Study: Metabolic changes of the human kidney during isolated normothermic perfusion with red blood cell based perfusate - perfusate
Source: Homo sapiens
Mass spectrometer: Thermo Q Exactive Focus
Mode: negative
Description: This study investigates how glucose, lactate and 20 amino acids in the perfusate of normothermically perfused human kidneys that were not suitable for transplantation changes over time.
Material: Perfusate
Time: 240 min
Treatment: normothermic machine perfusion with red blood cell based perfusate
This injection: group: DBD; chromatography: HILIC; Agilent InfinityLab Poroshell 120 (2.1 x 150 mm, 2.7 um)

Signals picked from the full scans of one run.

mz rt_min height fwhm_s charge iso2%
136.891 0.30 1.5e6 12 - -
135.894 0.30 5.6e5 12 - -
121.029 0.31 2.6e6 2 1 -
213.055 0.31 1.9e6 2 1 15
185.060 0.31 1.8e6 2 1 -
305.081 0.31 1.1e6 2 1 7
151.040 0.31 9.5e5 2 1 -
229.050 0.31 6.6e5 2 1 -
196.912 0.31 5.8e5 2 - -
137.024 0.31 4.7e5 2 1 -
197.060 0.31 3.7e5 2 1 -
118.030 0.31 3.1e5 2 - -
182.093 0.36 9.1e5 73 - -
195.905 0.40 4.1e5 74 - -
133.077 0.53 4.4e5 74 - -
194.905 0.55 2.9e6 74 - -
246.950 1.04 5.0e6 4 1 4
239.067 1.05 1.6e6 4 1 -
259.028 1.08 5.0e5 4 1 5
230.996 1.11 6.0e6 4 1 4
151.040 1.11 2.9e5 4 1 -
265.147 1.11 9.7e5 4 1 3
339.199 1.13 5.6e5 4 1 4
132.868 1.13 3.3e5 52 - -
325.184 1.15 1.2e6 4 1 4
187.007 1.16 2.4e6 4 1 4
311.168 1.16 1.2e6 4 1 4
172.991 1.17 5.4e5 3 1 4
297.152 1.17 3.8e5 4 1 4
206.942 1.22 2.8e5 77 - -
205.159 1.28 3.6e5 16 1 -
313.078 1.30 5.4e6 6 1 13
117.004 1.31 4.2e5 74 - -
160.935 1.31 3.5e5 25 - -
207.102 1.32 1.0e6 3 1 -
239.059 1.33 1.1e7 14 - -
240.059 1.33 1.6e6 13 1 5
241.056 1.33 1.1e6 14 1 4
205.087 1.33 3.2e5 3 1 -
182.988 1.37 1.3e6 4 1 -
224.061 1.37 1.1e6 8 2 -
239.128 1.37 3.7e5 4 1 -
151.040 1.39 4.0e5 13 1 -
225.062 1.42 2.2e6 7 1 6
115.007 1.44 1.1e6 74 - -
327.232 1.44 2.9e5 6 1 -
123.056 1.44 2.8e5 76 - -
303.232 1.44 1.1e6 6 1 -
309.279 1.47 3.1e5 6 1 -
172.991 1.48 3.5e5 13 - -
144.045 1.48 2.7e5 13 - -
281.248 1.48 2.3e7 5 1 -
279.232 1.48 5.4e6 4 1 -
187.007 1.48 1.5e6 12 1 5
379.251 1.48 3.4e5 4 1 -
283.264 1.49 3.6e7 4 1 2
165.040 1.49 7.6e6 10 1 7
149.072 1.49 7.0e5 72 1 -
269.248 1.49 6.8e5 4 1 -
109.040 1.49 5.6e5 73 - -
241.039 1.49 5.4e5 6 - -
351.220 1.49 5.0e5 2 1 -
138.013 1.49 4.9e5 80 - -
343.284 1.49 2.9e5 3 1 49
126.905 1.49 2.8e5 21 - -
255.232 1.49 6.0e7 3 1 1
223.028 1.49 3.4e6 14 1 9
73.029 1.49 1.2e6 97 1 -
297.046 1.49 1.2e6 16 - -
241.217 1.49 8.0e5 3 1 -
315.253 1.49 7.5e5 3 1 30
166.040 1.49 7.4e5 17 - -
163.087 1.49 6.4e5 74 1 -
149.009 1.49 5.6e5 9 - -
371.065 1.49 5.4e5 8 1 15
207.102 1.49 4.9e5 8 1 -
224.027 1.49 4.4e5 8 - -
277.144 1.50 1.9e7 2 1 2
299.026 1.50 1.4e6 4 - -
350.358 1.50 7.2e5 2 1 -
373.044 1.50 6.7e5 4 1 19
510.611 1.50 3.6e5 2 - -
447.063 1.50 3.4e5 5 1 21
254.371 1.50 9.9e7 2 1 1
253.365 1.50 2.2e7 2 - -
314.391 1.50 3.4e6 2 1 11
252.358 1.50 2.9e6 2 - -
227.201 1.50 2.3e6 2 1 -
225.007 1.50 1.1e6 4 - -
313.385 1.50 6.6e5 2 - -
171.102 1.50 4.4e5 3 - -
509.748 1.50 4.2e5 2 1 -
327.253 1.50 3.2e5 3 1 -
213.186 1.50 3.1e5 2 - -
248.080 1.50 2.9e5 2 2 -
251.352 1.50 2.8e5 2 - -
151.051 1.50 2.7e5 71 - -
293.175 1.51 3.4e6 2 1 -
199.170 1.51 2.5e6 2 1 -
171.139 1.51 2.0e6 8 1 -
249.113 1.51 1.4e6 2 1 -
297.243 1.51 6.9e5 2 1 -
300.376 1.51 5.2e5 3 1 -
356.170 1.51 4.6e5 2 1 -
595.493 1.51 3.7e5 2 1 -
336.373 1.51 3.5e5 2 1 -
185.154 1.51 3.1e5 3 - -
593.477 1.51 3.1e5 2 1 -
157.123 1.51 6.1e6 3 1 -
286.078 1.52 2.1e6 15 - -
158.939 1.54 5.7e5 38 - -
112.985 1.54 5.6e5 32 - -
108.996 1.56 3.2e5 15 - -
346.099 1.56 4.8e6 16 1 7
166.054 1.56 1.2e6 16 - -
133.050 1.57 2.8e5 18 - -
84.009 1.58 4.2e5 17 - -
155.874 1.60 6.9e5 16 - -
157.872 1.60 4.0e5 16 - -
141.017 1.69 7.5e6 20 1 1
120.038 1.69 6.0e5 25 - -
146.966 1.70 3.2e6 25 - -
127.040 1.70 3.0e5 6 1 -
89.024 1.71 3.4e5 31 - -
169.017 1.71 2.9e5 27 - -
243.899 1.73 2.2e6 5 - -
245.894 1.73 7.8e5 4 1 13
216.880 1.75 6.4e5 5 - -
218.876 1.75 3.4e5 5 - -
189.861 1.78 6.7e5 6 - -
191.858 1.78 5.2e5 6 - -
132.868 1.79 7.3e5 12 - -
134.865 1.79 5.2e5 11 - -
137.891 1.83 4.7e5 9 - -
132.900 1.84 9.9e5 9 - -
134.894 1.85 1.8e7 9 - -
136.891 1.85 5.0e6 9 - -
135.894 1.85 1.8e6 9 - -
186.103 1.88 2.0e6 441 - -
147.092 1.88 1.1e6 15 - -
200.119 1.88 6.0e5 593 - -
182.093 1.90 7.0e5 75 1 -
135.971 1.90 3.5e5 67 - -
216.853 1.91 3.9e5 11 - -
115.921 1.91 2.1e6 8 1 3
130.944 1.91 1.5e6 7 - -
132.923 1.92 3.1e5 7 - -
172.958 1.92 2.7e5 8 - -
155.001 1.96 5.3e6 8 1 1
165.019 1.96 1.3e6 32 - -
121.031 1.96 4.2e5 8 - -
311.168 1.98 4.4e5 8 - -
156.996 1.98 3.7e5 6 1 -
87.009 1.99 2.6e6 9 1 -
114.934 1.99 7.5e5 8 - -
325.184 1.99 4.5e5 8 - -
281.248 1.99 5.7e6 3 1 -
317.225 1.99 3.2e5 3 1 33
283.264 2.00 2.1e7 3 1 2
116.928 2.00 1.6e7 9 - -
117.928 2.00 1.9e6 9 1 -
279.233 2.00 1.2e6 3 1 -
319.240 2.00 1.1e6 2 1 28
379.251 2.00 9.2e5 3 1 -
255.233 2.00 3.4e7 3 1 1
351.220 2.00 1.5e6 2 1 -
253.217 2.00 1.4e6 2 1 -
80.917 2.00 9.7e5 9 - -
94.980 2.00 7.9e5 9 - -
269.248 2.00 7.0e5 3 1 -
124.991 2.00 6.9e5 9 - -
118.927 2.00 4.7e5 9 - -
315.253 2.00 4.3e5 2 1 97
115.040 2.00 3.3e5 10 - -
322.055 2.01 3.9e6 10 1 37
241.217 2.01 1.3e6 2 1 -
130.957 2.01 1.1e6 9 - -
291.209 2.01 9.2e5 2 1 33
78.919 2.01 8.2e5 9 - -
350.358 2.01 6.7e5 2 1 -
132.954 2.01 3.9e5 9 - -
278.994 2.01 3.1e5 3 - -
254.371 2.02 1.7e7 2 1 1
253.365 2.02 3.8e6 2 - -
227.201 2.02 1.9e6 3 1 -
151.051 2.02 7.9e5 3 1 -
314.392 2.02 5.0e5 2 1 47
252.358 2.02 4.7e5 2 - -
290.347 2.02 2.8e5 2 1 32
92.928 2.03 1.5e6 117 - -
143.107 2.03 3.1e6 7 - -
96.970 2.03 1.3e6 148 - -
94.925 2.03 1.0e6 114 - -
119.947 2.03 6.4e5 17 - -
199.170 2.03 6.3e5 4 1 -
98.967 2.03 4.6e5 135 - -
380.013 2.03 2.8e5 13 1 74
277.144 2.04 2.7e6 3 1 2
116.004 2.04 4.0e5 12 - -
157.123 2.05 6.3e6 4 1 -
